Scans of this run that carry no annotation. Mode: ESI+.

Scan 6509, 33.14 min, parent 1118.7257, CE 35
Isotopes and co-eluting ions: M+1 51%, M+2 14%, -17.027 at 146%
strong (>30%): 504.7286 865.5476 872.5503 990.6340 1095.8479 1100.1511
medium (5-30%): 453.3597 666.2898 682.2220 947.2325 955.9208

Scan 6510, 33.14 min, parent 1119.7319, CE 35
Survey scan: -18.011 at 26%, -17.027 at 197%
strong (>30%): 811.5675 956.9851 987.9626 1101.4636
medium (5-30%): 628.1614 665.2823 1006.3097

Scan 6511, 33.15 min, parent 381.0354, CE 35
strong (>30%): 311.9578 312.9561

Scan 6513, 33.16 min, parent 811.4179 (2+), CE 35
strong (>30%): 680.4556 736.9417
medium (5-30%): 666.1836 679.8530 722.9886 737.9653 788.3963 793.8182 1066.4680 1164.5525 1165.5183 1222.5874
weak (<5%): 666.9803 681.4241 728.1128 994.4990 1166.5891

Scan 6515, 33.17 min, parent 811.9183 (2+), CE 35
strong (>30%): 737.1843
medium (5-30%): 666.9332 680.1765 680.8234 681.4548 723.2303 728.4992 738.0158 788.8952 789.5443 794.1185 802.6360 1164.5609 1165.5833 1166.4927 1223.5652
weak (<5%): 666.2172 1066.5035 1067.5602 1222.5336

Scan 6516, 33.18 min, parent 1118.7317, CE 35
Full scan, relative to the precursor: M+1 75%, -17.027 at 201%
strong (>30%): 444.4000 1059.0352
medium (5-30%): 422.2695 682.1560 821.4138 956.3906 1100.5391

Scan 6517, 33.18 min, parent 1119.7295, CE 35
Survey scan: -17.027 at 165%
strong (>30%): 794.9066 818.5088 935.1508 945.6429 1034.2638 1101.4691
medium (5-30%): 409.0928 547.2128 553.3696 795.6076 952.0663 1098.1511

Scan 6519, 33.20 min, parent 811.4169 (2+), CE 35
strong (>30%): 680.2332 736.9694
medium (5-30%): 666.2289 680.9693 722.7703 728.0275 736.3177 788.4617 793.6387 1066.4890 1164.5298 1165.4823 1166.5438 1222.5385
weak (<5%): 667.0612 723.4691 737.9767 995.4498 1065.4878 1221.5234

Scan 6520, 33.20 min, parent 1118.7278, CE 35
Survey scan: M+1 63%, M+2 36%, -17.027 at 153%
strong (>30%): 502.3300 801.2202 835.2930 892.2831 925.9489 928.0087 1058.4983 1079.1250

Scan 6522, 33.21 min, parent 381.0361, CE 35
strong (>30%): 311.9856 312.9937

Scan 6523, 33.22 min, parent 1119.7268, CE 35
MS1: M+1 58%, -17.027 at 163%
strong (>30%): 665.0611 1061.1614 1091.8668 1101.6714
medium (5-30%): 863.5529 1105.1396

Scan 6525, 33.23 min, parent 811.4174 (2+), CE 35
strong (>30%): 680.2877 736.8996
medium (5-30%): 666.2203 681.1026 722.8826 728.1143 737.9180 788.3397 789.0385 793.3162 794.0343 1066.5234 1164.5713 1165.5511 1222.0050
weak (<5%): 666.9872 994.6252 1166.5082 1222.6912 1223.6338

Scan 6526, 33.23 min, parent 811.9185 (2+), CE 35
strong (>30%): 680.6332 736.7595 737.4897
medium (5-30%): 666.7017 681.4370 723.1507 728.6478 788.7601 789.4120 794.1431 1067.4634 1164.5459 1165.5132 1166.5007 1222.6448 1223.5547
weak (<5%): 667.5793 679.6910 724.0775 802.6663 1066.4818 1167.7162

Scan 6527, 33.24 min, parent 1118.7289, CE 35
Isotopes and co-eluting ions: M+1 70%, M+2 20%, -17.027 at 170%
strong (>30%): 892.5625 1044.3719 1061.7812 1086.4072
medium (5-30%): 462.1429 681.8040 682.5552 1073.4744

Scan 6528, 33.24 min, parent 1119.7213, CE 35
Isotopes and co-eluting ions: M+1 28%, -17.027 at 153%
strong (>30%): 528.5361 683.1693 744.2585 982.3772 1059.4688 1102.2325
medium (5-30%): 648.5243 795.8165 864.4052 1100.5614

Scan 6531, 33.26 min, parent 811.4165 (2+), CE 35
strong (>30%): 680.2375 736.8152 737.4836
medium (5-30%): 666.2266 666.8820 681.1107 722.8690 728.2214 788.5375 793.6933 1066.4744 1164.6729 1165.5393 1166.5150 1222.5781
weak (<5%): 723.5926 1065.3936 1067.5383 1221.5508

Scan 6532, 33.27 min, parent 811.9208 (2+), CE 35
strong (>30%): 680.9234 736.9346 737.5536
medium (5-30%): 666.0944 666.9178 680.1650 722.8023 723.5696 728.4002 788.8510 789.5369 794.2379 802.5576 1066.5320 1067.5337 1164.4573 1165.5604 1166.5977 1223.5215
weak (<5%): 308.3265 681.9408 738.5430 995.3179 1065.4045 1167.6626 1222.5186

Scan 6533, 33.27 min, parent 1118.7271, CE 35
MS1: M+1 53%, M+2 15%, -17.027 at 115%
strong (>30%): 633.2318 664.3236 681.5754 761.5410 778.6506 830.1326 1088.0848 1090.4343
medium (5-30%): 487.3261 667.2479 844.4545 1012.6208 1058.5215 1074.6060 1100.3491

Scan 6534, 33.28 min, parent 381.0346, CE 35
strong (>30%): 312.0040 312.9924

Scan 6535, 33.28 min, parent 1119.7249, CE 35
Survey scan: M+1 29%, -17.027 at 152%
strong (>30%): 998.6633 1059.4929
medium (5-30%): 1101.6964

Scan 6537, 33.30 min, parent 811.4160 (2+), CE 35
strong (>30%): 680.2535 736.9457
medium (5-30%): 666.1913 681.0151 722.9712 788.4973 793.6235 1066.4943 1165.4548 1222.5316
weak (<5%): 666.8700 728.0364 737.9948 995.5130 1065.5105 1164.4209 1166.4762

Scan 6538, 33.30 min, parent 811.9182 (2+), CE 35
strong (>30%): 680.6326 736.7517 737.4721
medium (5-30%): 666.1760 666.8207 679.7979 681.3718 723.2595 728.5153 788.7860 789.5193 794.1410 802.6339 1066.5127 1165.6082 1166.5181 1223.5005
weak (<5%): 738.4633 1065.4607 1067.5835 1164.5798 1167.5366 1222.4951

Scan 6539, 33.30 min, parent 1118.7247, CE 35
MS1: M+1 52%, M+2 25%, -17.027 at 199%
strong (>30%): 372.2120 485.4855 663.2993 664.4751 681.3588 745.5904 892.7645 1060.0914 1073.6620
medium (5-30%): 324.3008 1101.1281

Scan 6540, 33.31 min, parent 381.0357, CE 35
strong (>30%): 312.0240 312.9817

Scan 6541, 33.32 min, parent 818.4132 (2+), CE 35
strong (>30%): 680.0725 736.4833 777.9838 786.6627 1164.5510
medium (5-30%): 472.2424 665.8824 687.7278 722.7677 744.5291 800.9665 808.4633 994.5558 1065.4524 1066.5081 1165.5991 1221.5662 1222.5175 1358.5029
weak (<5%): 308.2377 571.2284 642.2168 727.6157 764.2813 795.7169 802.0048 1163.8430 1359.5879

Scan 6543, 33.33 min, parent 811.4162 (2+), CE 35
strong (>30%): 680.5038 736.7669
medium (5-30%): 666.1770 667.0748 679.7792 722.7070 727.9850 737.4516 788.3643 789.1227 793.5462 1066.4946 1164.4581 1165.5017 1166.4559 1222.5243
weak (<5%): 723.5790 794.4807 802.1942 995.5605 1065.5044 1223.5840

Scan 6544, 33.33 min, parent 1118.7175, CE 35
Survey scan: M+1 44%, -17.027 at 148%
strong (>30%): 814.9387 1006.3948
medium (5-30%): 576.8259 634.0543 647.3785 648.2994 666.2518 766.8057

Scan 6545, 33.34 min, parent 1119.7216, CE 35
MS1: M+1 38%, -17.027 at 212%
strong (>30%): 972.6604 987.4209 1091.8007
medium (5-30%): 618.0425 651.2250 850.3618 875.3698 894.5808 971.2523

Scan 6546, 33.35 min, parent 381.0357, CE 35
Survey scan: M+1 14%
strong (>30%): 312.1298 313.0281

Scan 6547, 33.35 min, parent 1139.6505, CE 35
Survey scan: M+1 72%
strong (>30%): 1081.5549 1121.5463
weak (<5%): 1010.5690 1053.5428

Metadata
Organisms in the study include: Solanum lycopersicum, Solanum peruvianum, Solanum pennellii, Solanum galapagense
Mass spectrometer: LTQ-FT (Thermo Fisher Scientific)
Sample: tissue: fruit; organism: Solanum peruvianum; cultivar: LA0372
Dataset: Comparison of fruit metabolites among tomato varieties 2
